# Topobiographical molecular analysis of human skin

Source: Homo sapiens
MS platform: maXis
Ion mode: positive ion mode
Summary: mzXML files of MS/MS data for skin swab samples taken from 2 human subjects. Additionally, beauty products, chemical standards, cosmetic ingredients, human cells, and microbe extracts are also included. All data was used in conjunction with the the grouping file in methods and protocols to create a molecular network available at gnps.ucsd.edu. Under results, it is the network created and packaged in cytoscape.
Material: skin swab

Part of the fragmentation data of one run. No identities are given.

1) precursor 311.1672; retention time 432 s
311.1646 100
135.0439 27
161.0965 23
146.0733 5
105.0683 5
118.0766 5
162.1024 4
177.0536 4
136.0471 4
255.0985 3
91.0553 2
125.0592 2
117.0703 2
203.1047 2
293.1768 2
107.0458 2
239.2385 2
309.2332 2
199.0270 2
147.0801 1
178.0582 1
224.0448 1
105.0350 1
131.0015 1
221.2266 1
111.0921 1
123.1148 1
140.1614 1

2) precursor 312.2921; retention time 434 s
135.0435 100
161.0945 67
146.0739 43
177.0527 36
107.0814 23
297.2531 22
247.2013 21
133.0997 20
117.0706 20
203.1082 18
127.1110 17
237.2157 16
310.1956 16
155.1430 15
147.0787 15
147.1019 14
126.9160 13
199.0252 13
231.2259 13
235.0356 13
266.2216 13
92.0328 13
207.1745 13
118.0773 12
135.1189 12
237.0914 12
107.0558 12
141.1283 12

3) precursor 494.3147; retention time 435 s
369.2952 100
449.2567 68
370.2974 25
159.1190 23
121.1030 22
413.3210 22
451.2599 18
450.2614 16
231.1745 14
325.2847 13
364.3092 12
134.1040 11
183.1406 11
289.1968 11
449.3764 11
451.3594 11
128.0632 11
143.1059 11
158.1156 11
286.2292 11
380.3129 11
147.1198 10
435.2979 10
109.1019 10
119.0807 10
131.0888 10
150.1413 10
215.1800 10

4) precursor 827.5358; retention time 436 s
471.2367 100
472.2360 16
473.2365 10
391.2802 6
142.9379 5
474.2271 3
827.5440 3
280.7028 3
471.3522 3
475.3515 2
176.0785 2
252.1112 2
319.2068 2
329.2070 2
550.3259 2
787.3194 2
489.2398 2
825.5130 2
160.9506 2
187.1019 2
249.1337 2
311.1874 2
336.2184 2
377.0591 2
472.3628 2
497.3569 2
513.3760 2
542.1757 2

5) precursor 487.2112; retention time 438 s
225.2213 100
487.2098 99
243.2303 77
226.2255 28
244.2350 27
261.2430 21
251.0890 15
109.1013 14
123.1173 14
208.2144 10
485.2870 10
95.0845 10
252.0889 9
347.3129 9
207.2102 9
245.2343 8
243.1852 8
130.0960 7
195.1547 7
94.9779 7
132.0816 6
223.0913 6
401.1315 6
145.1001 6
250.9601 6
275.2448 6
422.8157 6
345.2016 6

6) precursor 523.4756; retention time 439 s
263.2355 100
245.2252 53
111.1193 45
264.2393 32
243.2249 28
95.0837 23
133.1009 23
110.1066 22
207.1738 22
113.0981 21
161.1338 21
244.2315 21
269.2516 20
151.1451 19
91.0543 18
137.1336 18
111.0823 17
135.1156 17
149.1314 16
107.0851 16
189.1613 16
505.4593 16
137.0975 15
157.1180 15
281.2421 15
179.1373 15
147.1163 14
171.1380 14

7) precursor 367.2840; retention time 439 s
367.2809 100
365.2673 68
365.1305 38
337.1992 6
107.0825 5
153.1009 5
281.7162 5
105.0717 5
123.0817 4
165.0958 4
299.1795 4
163.1067 4
151.0904 4
227.0097 4
243.0953 4
278.2465 4
321.2354 4
123.1126 4
135.0287 4
193.1906 4
213.1607 4
241.0692 4
346.1442 4
122.1044 4
163.1702 4
241.1865 4
333.2788 3

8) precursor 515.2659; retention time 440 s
515.2609 100
513.3543 15
397.2729 7
142.9375 5
455.3104 4
436.3989 3
398.2767 3
439.2808 2
513.2317 1
144.9341 1
329.2444 1
437.3955 1
456.3195 1
328.2351 1
391.2824 1
395.2995 1
372.2610 1
412.3043 1
512.3415 1
495.3398 1
399.2876 1
435.2955 1
376.2813 1
105.0697 1
347.2516 1
371.2566 1
197.1122 1
377.7697 1

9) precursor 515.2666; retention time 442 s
515.2623 100
513.3523 19
397.2679 7
142.9393 6
455.3129 5
398.2747 3
436.3953 2
376.2701 2
411.2948 2
456.3124 2
203.1020 2
303.2234 1
311.2295 1
454.3058 1
437.3907 1
259.1306 1
319.1872 1
376.7765 1
321.1740 1
377.1998 1
399.2689 1
512.3447 1
279.1527 1
372.2623 1
438.3882 1
382.2751 1
357.2317 1
367.2646 1

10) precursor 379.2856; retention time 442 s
379.2805 100
198.1296 3
107.0846 3
337.2070 3
94.0733 3
154.9961 3
316.1592 3
157.1047 3
251.1146 3
161.1323 3
199.0654 3
224.0450 3
268.0966 3
338.1717 3
317.1569 3
376.2780 3
376.7816 3
124.1118 3
193.1022 3
238.1548 3
239.1499 3
243.0520 3
293.1797 3
316.1345 3
363.2852 3
250.0863 2
337.1683 2
339.1526 2

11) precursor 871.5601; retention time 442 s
515.2631 100
516.2668 27
517.2613 12
395.3119 6
142.9388 4
411.3085 3
518.2639 2
515.1670 2
436.3102 2
513.3492 2
435.3039 2
396.3128 2
851.4726 1
437.3188 1
809.4976 1
153.1108 1
391.2736 1
515.0463 1

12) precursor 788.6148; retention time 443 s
788.6063 100
231.1958 21
515.2606 14
771.5731 13
173.1556 12
174.1580 12
117.0900 11
785.4942 11
509.2437 10
115.1135 10
233.1724 10
175.1354 9
107.0867 8
360.7094 8
772.5872 7
785.9702 7
154.0496 7
202.1574 7
527.3901 7
177.1169 7
190.1300 7
337.1013 7
454.2660 7
242.0674 6
243.1451 6
273.2615 6
319.2033 6
405.3326 6
